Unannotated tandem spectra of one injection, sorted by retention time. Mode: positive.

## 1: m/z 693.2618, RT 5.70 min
117.069 (7), 135.079 (5), 149.095 (4), 157.101 (4), 187.109 (5), 205.112 (4), 344.150 (4), 351.119 (51), 352.123 (24), 365.134 (100), 366.137 (15), 367.137 (7), 381.112 (4), 381.228 (5), 387.953 (5), 520.665 (5), 577.243 (4), 691.396 (6)

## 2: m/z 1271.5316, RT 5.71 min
219.119 (22), 256.118 (17), 265.155 (14), 469.272 (14), 589.329 (20), 971.436 (22), 972.434 (16), 1032.418 (17), 1091.461 (21), 1092.478 (17), 1093.494 (13), 1151.496 (34), 1152.482 (20), 1211.519 (31), 1212.526 (29), 1267.574 (14), 1268.585 (16), 1271.528 (100)

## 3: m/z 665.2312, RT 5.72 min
117.069 (9), 163.108 (10), 231.130 (10), 277.198 (10), 301.124 (10), 337.102 (100), 338.103 (27), 339.102 (13), 343.224 (13), 351.121 (81), 352.120 (33), 353.070 (16), 365.138 (10), 366.144 (17), 372.110 (11), 399.242 (12), 429.274 (10), 435.205 (11)

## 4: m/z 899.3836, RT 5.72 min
117.068 (11), 121.099 (18), 131.086 (22), 142.076 (11), 157.100 (11), 171.116 (13), 175.111 (10), 179.082 (11), 207.114 (12), 209.142 (11), 277.192 (26), 278.197 (12), 479.244 (10), 539.274 (13), 599.272 (14), 659.299 (14), 660.308 (11), 899.391 (100)

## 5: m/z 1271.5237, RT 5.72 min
297.163 (14), 409.245 (13), 851.397 (16), 912.392 (9), 971.411 (12), 972.425 (18), 1031.451 (13), 1032.456 (16), 1091.477 (24), 1092.486 (15), 1151.485 (29), 1152.490 (19), 1211.506 (35), 1212.501 (15), 1213.533 (11), 1267.583 (11), 1268.571 (14), 1271.535 (100)

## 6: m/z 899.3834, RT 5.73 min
105.067 (4), 117.072 (5), 133.106 (4), 143.084 (6), 167.088 (5), 180.093 (4), 207.116 (5), 337.103 (4), 337.212 (5), 557.318 (4), 599.275 (4), 719.335 (5), 818.377 (7), 819.385 (4), 896.446 (5), 897.369 (5), 897.424 (5), 899.389 (100)

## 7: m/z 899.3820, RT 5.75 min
119.085 (24), 121.102 (14), 125.061 (10), 144.088 (9), 169.097 (15), 171.116 (13), 180.094 (9), 190.074 (9), 225.118 (9), 225.157 (9), 233.128 (11), 235.144 (22), 249.161 (12), 479.236 (19), 526.821 (10), 839.365 (10), 897.474 (10), 899.390 (100)

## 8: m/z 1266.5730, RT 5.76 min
169.107 (17), 171.117 (26), 263.143 (19), 297.159 (19), 409.251 (21), 469.273 (33), 519.114 (18), 529.290 (41), 589.313 (19), 731.335 (17), 1031.449 (43), 1032.432 (22), 1091.479 (31), 1092.480 (16), 1115.495 (19), 1151.476 (29), 1211.526 (21), 1266.582 (100)

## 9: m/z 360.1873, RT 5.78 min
105.033 (43), 106.037 (5), 123.117 (3), 142.060 (3), 163.075 (100), 164.077 (14), 165.080 (3), 219.142 (4), 224.156 (3), 256.137 (3), 261.006 (3), 264.121 (3), 279.197 (3), 320.202 (3), 323.260 (3), 325.234 (3), 327.253 (7), 327.310 (4)

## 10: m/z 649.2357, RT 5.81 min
149.059 (6), 149.095 (4), 173.135 (5), 203.078 (4), 219.086 (4), 229.146 (4), 257.070 (3), 283.167 (4), 315.137 (5), 337.102 (100), 338.109 (20), 365.136 (20), 366.139 (7), 401.226 (3), 443.096 (4), 458.226 (5), 646.382 (4), 647.336 (4)

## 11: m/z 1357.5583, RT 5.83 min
220.117 (6), 676.364 (6), 997.428 (6), 1057.462 (11), 1117.488 (6), 1118.463 (6), 1177.499 (9), 1179.508 (10), 1237.530 (20), 1239.541 (6), 1297.548 (37), 1298.556 (19), 1299.566 (6), 1301.571 (6), 1353.616 (8), 1354.625 (11), 1355.571 (6), 1357.570 (100)

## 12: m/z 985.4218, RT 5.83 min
121.098 (10), 163.075 (10), 192.094 (11), 221.130 (13), 233.129 (13), 295.151 (10), 303.208 (12), 363.234 (14), 445.225 (10), 565.286 (10), 625.298 (16), 745.335 (12), 748.345 (12), 904.431 (10), 981.477 (13), 981.552 (9), 982.465 (10), 985.421 (100)

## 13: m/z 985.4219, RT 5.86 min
129.071 (8), 181.097 (8), 193.118 (8), 197.128 (8), 209.136 (8), 221.135 (9), 249.163 (7), 250.165 (8), 303.209 (9), 565.277 (9), 566.260 (8), 671.442 (11), 685.318 (11), 745.328 (9), 865.362 (7), 904.429 (11), 982.467 (8), 985.425 (100)

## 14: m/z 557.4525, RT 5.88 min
117.067 (6), 119.086 (7), 133.102 (5), 147.116 (7), 161.135 (6), 171.112 (6), 187.148 (7), 261.110 (19), 262.116 (9), 317.248 (8), 387.319 (5), 437.332 (5), 521.438 (16), 522.439 (14), 539.444 (23), 540.448 (10), 555.310 (5), 557.456 (100)

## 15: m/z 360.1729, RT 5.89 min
105.033 (51), 106.036 (2), 163.074 (100), 164.078 (15)

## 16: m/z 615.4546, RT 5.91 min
121.102 (5), 123.073 (5), 163.071 (5), 167.112 (6), 209.118 (5), 209.138 (6), 221.139 (5), 233.187 (5), 283.159 (5), 301.204 (8), 302.219 (7), 319.223 (100), 320.225 (18), 343.159 (5), 445.221 (6), 581.483 (5), 599.434 (8), 613.415 (7)

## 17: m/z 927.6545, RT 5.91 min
317.178 (45), 318.183 (7), 335.190 (95), 336.191 (11), 339.179 (7), 353.201 (61), 354.200 (20), 355.215 (7), 365.132 (10), 413.736 (6), 453.256 (6), 613.414 (15), 614.421 (11), 631.424 (100), 632.429 (33), 633.428 (17), 635.413 (6), 924.514 (7)

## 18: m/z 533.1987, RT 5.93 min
105.033 (19), 151.107 (4), 163.073 (11), 178.998 (5), 219.133 (3), 244.015 (3), 336.073 (3), 338.223 (3), 355.277 (4), 362.126 (100), 363.132 (15), 363.193 (5), 399.111 (6), 497.380 (4), 503.137 (26), 504.137 (9), 515.337 (4), 531.281 (4)

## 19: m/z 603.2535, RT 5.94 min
107.087 (7), 109.100 (10), 165.133 (7), 178.083 (9), 201.165 (7), 239.093 (8), 241.163 (7), 259.098 (8), 261.110 (57), 262.118 (10), 282.231 (8), 305.164 (8), 337.101 (15), 365.134 (100), 366.136 (29), 372.160 (8), 430.086 (7), 601.385 (11)

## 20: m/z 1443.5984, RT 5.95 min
177.158 (11), 304.182 (13), 642.359 (12), 883.438 (11), 1023.470 (12), 1083.482 (20), 1144.517 (11), 1151.729 (12), 1323.549 (29), 1324.568 (13), 1383.582 (26), 1384.576 (29), 1385.587 (16), 1439.659 (11), 1440.636 (19), 1440.659 (13), 1441.636 (11), 1443.610 (100)

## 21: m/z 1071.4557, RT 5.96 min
119.086 (14), 157.101 (12), 207.114 (12), 211.153 (16), 231.106 (12), 241.155 (13), 330.225 (11), 389.243 (19), 449.272 (12), 531.273 (11), 651.325 (17), 712.353 (17), 727.371 (11), 771.358 (11), 772.360 (11), 1067.509 (13), 1068.512 (17), 1071.459 (100)

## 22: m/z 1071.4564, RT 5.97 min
129.069 (7), 181.125 (6), 237.156 (7), 247.150 (9), 249.157 (7), 287.181 (6), 389.248 (13), 449.264 (10), 531.307 (6), 651.316 (10), 711.337 (9), 712.344 (6), 831.369 (10), 891.384 (9), 990.477 (8), 1067.490 (8), 1069.522 (8), 1071.461 (100)

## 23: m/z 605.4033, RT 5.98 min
123.046 (12), 137.134 (7), 150.065 (8), 233.183 (14), 239.126 (8), 248.252 (8), 261.110 (36), 267.154 (11), 332.194 (7), 333.170 (7), 337.102 (29), 338.107 (11), 365.133 (100), 366.132 (29), 549.315 (8), 596.886 (10), 603.349 (9), 605.404 (51)

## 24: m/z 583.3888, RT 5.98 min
97.062 (9), 122.078 (8), 144.081 (9), 227.133 (9), 233.192 (10), 241.142 (10), 267.157 (20), 267.251 (9), 277.215 (14), 289.175 (8), 303.215 (19), 365.134 (13), 413.217 (9), 493.276 (8), 574.876 (17), 580.364 (14), 581.371 (12), 583.394 (100)

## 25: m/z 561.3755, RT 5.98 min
124.085 (8), 133.083 (20), 183.100 (8), 233.187 (11), 251.126 (9), 262.117 (11), 265.151 (22), 331.183 (13), 337.100 (19), 486.841 (9), 540.442 (17), 541.364 (10), 552.868 (16), 558.456 (25), 559.283 (9), 559.319 (10), 559.461 (9), 561.379 (100)

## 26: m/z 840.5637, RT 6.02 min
123.042 (6), 126.097 (6), 149.095 (8), 167.106 (7), 191.108 (6), 233.189 (13), 272.149 (6), 321.239 (6), 365.135 (13), 429.220 (7), 451.260 (6), 484.287 (6), 507.279 (7), 670.253 (8), 823.538 (13), 824.550 (8), 837.468 (7), 840.564 (100)

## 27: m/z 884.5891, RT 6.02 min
92.058 (9), 155.104 (10), 163.114 (9), 190.164 (11), 199.097 (9), 233.099 (9), 253.098 (9), 296.197 (10), 338.094 (9), 373.162 (9), 484.257 (11), 508.300 (10), 605.348 (11), 745.292 (10), 868.575 (15), 881.518 (9), 882.569 (10), 884.592 (100)

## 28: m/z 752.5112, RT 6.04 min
117.069 (10), 119.082 (9), 121.063 (8), 163.113 (17), 189.118 (9), 197.138 (9), 233.187 (9), 327.130 (9), 333.707 (8), 343.152 (8), 350.708 (9), 359.678 (8), 484.174 (9), 515.217 (10), 631.796 (10), 735.490 (9), 749.434 (12), 752.513 (100)

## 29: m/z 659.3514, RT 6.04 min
105.032 (7), 163.077 (10), 164.075 (8), 185.095 (4), 187.079 (4), 195.034 (4), 295.230 (4), 315.152 (6), 317.212 (9), 362.123 (5), 365.134 (100), 366.137 (30), 367.142 (10), 482.399 (5), 484.238 (4), 488.219 (5), 488.706 (5), 489.207 (7)

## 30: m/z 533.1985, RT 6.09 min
105.033 (13), 163.074 (10), 362.127 (100), 363.130 (10), 364.122 (3), 381.101 (6), 382.104 (3), 399.110 (11), 400.115 (3), 503.137 (15), 504.139 (4), 521.145 (4)

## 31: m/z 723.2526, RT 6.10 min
106.044 (2), 114.109 (2), 227.064 (2), 227.127 (3), 261.060 (2), 337.765 (2), 351.185 (3), 359.264 (3), 365.145 (3), 377.108 (2), 379.151 (5), 380.154 (4), 381.109 (100), 382.110 (28), 383.114 (12), 384.111 (3), 482.215 (2), 723.247 (2)

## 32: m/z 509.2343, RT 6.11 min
105.033 (20), 106.036 (3), 160.988 (3), 163.075 (14), 179.000 (3), 215.019 (3), 216.031 (3), 295.080 (5), 301.040 (3), 362.127 (100), 363.130 (13), 364.124 (6), 381.100 (6), 399.109 (18), 400.113 (6), 457.367 (5), 503.134 (15), 504.142 (3)

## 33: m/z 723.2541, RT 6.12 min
381.110 (100), 382.112 (26), 383.109 (15), 433.049 (2)

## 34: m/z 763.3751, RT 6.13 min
146.979 (9), 163.074 (3), 221.056 (8), 321.144 (4), 322.044 (2), 365.132 (14), 366.138 (5), 417.070 (4), 419.065 (3), 421.232 (100), 421.353 (2), 422.234 (22), 427.100 (3), 435.080 (2), 436.094 (3), 436.222 (2), 437.086 (5), 438.091 (2)

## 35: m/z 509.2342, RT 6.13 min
105.032 (14), 106.037 (6), 123.112 (4), 160.989 (5), 163.074 (15), 220.139 (4), 319.045 (5), 338.168 (7), 362.125 (100), 363.129 (8), 364.123 (5), 365.130 (4), 381.093 (4), 399.115 (9), 400.112 (6), 503.131 (14), 504.147 (8), 507.331 (5)

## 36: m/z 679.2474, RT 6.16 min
337.104 (28), 338.106 (13), 365.135 (100), 366.138 (19), 367.139 (5)

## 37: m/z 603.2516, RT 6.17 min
151.119 (6), 243.165 (5), 261.109 (25), 295.228 (11), 301.072 (4), 309.157 (4), 317.202 (5), 323.841 (5), 328.992 (4), 365.135 (100), 366.136 (29), 367.137 (6), 369.228 (4), 445.392 (4), 543.169 (4), 565.335 (6), 567.255 (4), 584.353 (5)

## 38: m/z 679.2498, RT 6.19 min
95.085 (2), 137.097 (3), 137.129 (3), 163.075 (6), 230.052 (2), 317.209 (3), 332.024 (2), 334.183 (3), 335.219 (4), 337.103 (58), 337.203 (3), 338.107 (11), 339.103 (3), 365.135 (100), 366.139 (22), 367.141 (5), 676.328 (3), 677.421 (3)

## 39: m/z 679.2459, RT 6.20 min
135.116 (3), 149.061 (3), 163.072 (2), 335.130 (4), 337.103 (38), 338.105 (6), 365.134 (100), 365.193 (2), 366.138 (27), 367.145 (3), 644.447 (2), 677.411 (2)

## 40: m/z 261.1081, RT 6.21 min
91.059 (7), 105.068 (7), 107.085 (7), 143.107 (8), 147.123 (8), 161.000 (8), 163.149 (7), 165.131 (7), 173.143 (8), 177.166 (7), 205.200 (8), 209.148 (7), 225.186 (7), 227.159 (7), 243.186 (7), 245.227 (9), 246.234 (7), 261.108 (100)

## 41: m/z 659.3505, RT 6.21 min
121.102 (7), 199.109 (8), 202.164 (7), 297.235 (11), 313.204 (7), 317.201 (9), 319.214 (11), 343.146 (7), 348.219 (8), 361.196 (7), 362.134 (7), 365.136 (100), 366.139 (8), 377.203 (9), 428.232 (8), 579.447 (8), 633.256 (8), 657.340 (8)

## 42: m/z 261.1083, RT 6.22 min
101.947 (6), 150.104 (10), 159.111 (6), 161.132 (13), 165.021 (7), 167.104 (11), 177.161 (8), 187.994 (8), 193.159 (6), 203.172 (6), 207.132 (10), 209.155 (6), 219.098 (8), 225.150 (9), 241.048 (6), 245.223 (12), 259.093 (7), 261.108 (100)

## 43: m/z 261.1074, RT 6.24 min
133.049 (8), 167.145 (6), 175.063 (6), 183.808 (6), 207.136 (6), 209.126 (7), 209.156 (6), 215.015 (6), 225.142 (7), 227.165 (12), 239.111 (8), 248.159 (8), 257.141 (5), 259.101 (10), 259.124 (6), 261.109 (100)

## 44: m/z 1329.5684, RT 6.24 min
117.069 (13), 145.099 (11), 207.115 (11), 233.138 (10), 449.277 (11), 647.365 (14), 909.421 (12), 969.446 (21), 1149.521 (23), 1150.501 (12), 1209.544 (20), 1210.528 (13), 1211.529 (11), 1269.548 (29), 1270.563 (14), 1271.555 (13), 1325.610 (22), 1329.565 (100)

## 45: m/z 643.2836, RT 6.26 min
149.059 (12), 163.079 (7), 163.116 (8), 164.029 (5), 171.114 (5), 216.171 (5), 283.158 (5), 331.225 (7), 365.135 (100), 365.288 (6), 366.138 (30), 523.400 (5), 531.372 (5), 560.777 (6), 625.366 (7), 639.923 (5), 641.405 (8), 641.447 (6)

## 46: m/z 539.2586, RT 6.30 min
149.058 (9), 149.131 (9), 160.990 (9), 191.111 (10), 196.060 (10), 197.113 (9), 199.114 (9), 215.146 (9), 249.150 (12), 261.110 (100), 262.112 (9), 263.236 (8), 272.090 (11), 321.249 (11), 337.106 (13), 379.227 (12), 491.101 (9), 537.342 (22)

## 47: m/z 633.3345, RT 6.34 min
161.129 (7), 185.118 (7), 211.102 (7), 291.114 (7), 319.226 (12), 337.101 (100), 338.107 (19), 339.116 (11), 359.837 (7), 371.248 (7), 390.950 (7), 441.291 (8), 489.253 (7), 536.291 (8), 549.329 (7), 559.455 (8), 579.346 (8), 617.436 (9)

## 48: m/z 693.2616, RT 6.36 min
115.056 (10), 127.117 (10), 137.133 (12), 146.071 (11), 149.060 (10), 155.129 (10), 203.104 (10), 305.177 (10), 337.103 (59), 338.104 (26), 379.150 (100), 380.154 (30), 382.109 (13), 422.246 (10), 460.762 (10), 487.205 (10), 591.071 (10), 663.317 (12)

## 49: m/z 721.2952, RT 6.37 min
97.096 (7), 133.099 (7), 164.077 (6), 165.128 (7), 177.111 (6), 184.072 (9), 189.116 (7), 241.156 (7), 277.191 (7), 356.229 (8), 365.134 (100), 366.138 (10), 379.151 (77), 380.152 (30), 381.111 (9), 685.445 (7), 705.468 (11), 719.418 (8)

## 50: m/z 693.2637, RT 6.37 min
97.104 (8), 105.029 (10), 107.084 (8), 135.079 (8), 287.179 (9), 304.188 (9), 337.103 (66), 348.229 (9), 365.137 (12), 375.211 (10), 379.151 (100), 380.153 (19), 381.112 (11), 395.140 (8), 438.321 (9), 488.211 (10), 681.977 (8), 691.455 (15)

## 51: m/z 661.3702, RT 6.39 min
143.107 (4), 163.077 (4), 179.124 (4), 184.070 (8), 201.120 (5), 220.106 (4), 245.134 (4), 287.169 (4), 295.229 (4), 319.226 (6), 343.159 (4), 365.134 (100), 366.140 (26), 367.142 (6), 368.151 (4), 407.330 (4), 551.391 (4), 659.403 (5)

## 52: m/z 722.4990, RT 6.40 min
121.070 (9), 121.100 (9), 125.092 (10), 139.080 (9), 184.064 (8), 337.107 (13), 359.720 (8), 365.132 (65), 366.136 (28), 379.150 (100), 380.153 (34), 381.114 (17), 409.254 (15), 471.238 (8), 523.361 (9), 705.481 (29), 706.478 (10), 722.505 (100)

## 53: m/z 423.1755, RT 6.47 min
105.030 (4), 109.069 (5), 123.079 (5), 133.087 (6), 143.076 (4), 183.068 (5), 221.139 (5), 227.133 (4), 239.148 (9), 295.233 (4), 302.153 (4), 311.236 (4), 329.212 (5), 366.134 (4), 371.211 (5), 420.282 (16), 421.282 (8), 423.177 (100)

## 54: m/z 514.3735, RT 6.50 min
127.113 (9), 133.087 (18), 145.071 (8), 323.262 (8), 411.280 (8), 481.256 (8), 497.350 (14), 502.338 (13), 505.865 (84), 506.367 (28), 506.861 (20), 508.340 (18), 508.839 (13), 511.338 (11), 512.320 (30), 512.404 (9), 512.838 (12), 514.378 (100)

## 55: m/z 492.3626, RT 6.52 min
133.085 (16), 177.109 (10), 191.152 (7), 208.138 (7), 252.166 (7), 290.727 (8), 327.195 (12), 374.691 (7), 392.743 (16), 446.303 (8), 460.766 (7), 483.849 (100), 484.349 (56), 484.858 (19), 486.326 (30), 486.916 (7), 487.816 (8), 492.364 (86)

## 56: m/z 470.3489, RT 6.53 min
133.084 (9), 221.139 (12), 261.103 (9), 370.730 (17), 439.823 (9), 440.317 (10), 453.327 (14), 453.828 (11), 461.836 (100), 462.337 (78), 462.839 (17), 463.343 (9), 464.316 (43), 464.817 (16), 465.311 (9), 468.300 (13), 468.384 (15), 470.348 (57)

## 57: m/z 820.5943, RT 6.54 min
91.049 (3), 117.090 (4), 131.072 (3), 133.085 (3), 177.119 (4), 221.136 (4), 266.164 (5), 305.163 (3), 353.226 (3), 425.353 (3), 427.152 (3), 582.302 (4), 803.573 (13), 804.571 (6), 805.578 (3), 817.588 (7), 818.606 (6), 820.598 (100)

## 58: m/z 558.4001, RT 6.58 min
124.078 (5), 125.095 (4), 133.086 (9), 163.074 (4), 177.111 (5), 196.085 (3), 458.788 (4), 461.268 (5), 507.368 (4), 525.373 (5), 527.883 (5), 528.378 (5), 528.877 (4), 549.889 (16), 550.392 (14), 552.366 (6), 553.370 (4), 558.402 (100)

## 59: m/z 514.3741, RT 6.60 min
102.029 (10), 133.039 (34), 177.050 (19), 221.055 (14), 261.013 (8), 328.083 (9), 343.145 (9), 386.654 (10), 406.103 (11), 415.110 (9), 417.088 (13), 505.682 (100), 506.184 (82), 506.685 (48), 507.178 (11), 508.159 (45), 508.665 (18), 512.232 (8)

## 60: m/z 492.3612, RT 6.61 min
127.058 (7), 132.992 (21), 220.983 (9), 323.001 (7), 332.949 (9), 339.970 (8), 383.959 (32), 384.471 (7), 392.469 (55), 392.968 (16), 393.479 (8), 475.003 (12), 483.506 (100), 484.007 (80), 484.506 (18), 485.981 (41), 486.481 (14), 486.985 (7)

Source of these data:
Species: Homo sapiens
Acquired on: maXis
Study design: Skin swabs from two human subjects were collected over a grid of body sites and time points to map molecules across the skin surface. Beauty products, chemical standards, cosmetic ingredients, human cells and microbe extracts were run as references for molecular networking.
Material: skin swab
Data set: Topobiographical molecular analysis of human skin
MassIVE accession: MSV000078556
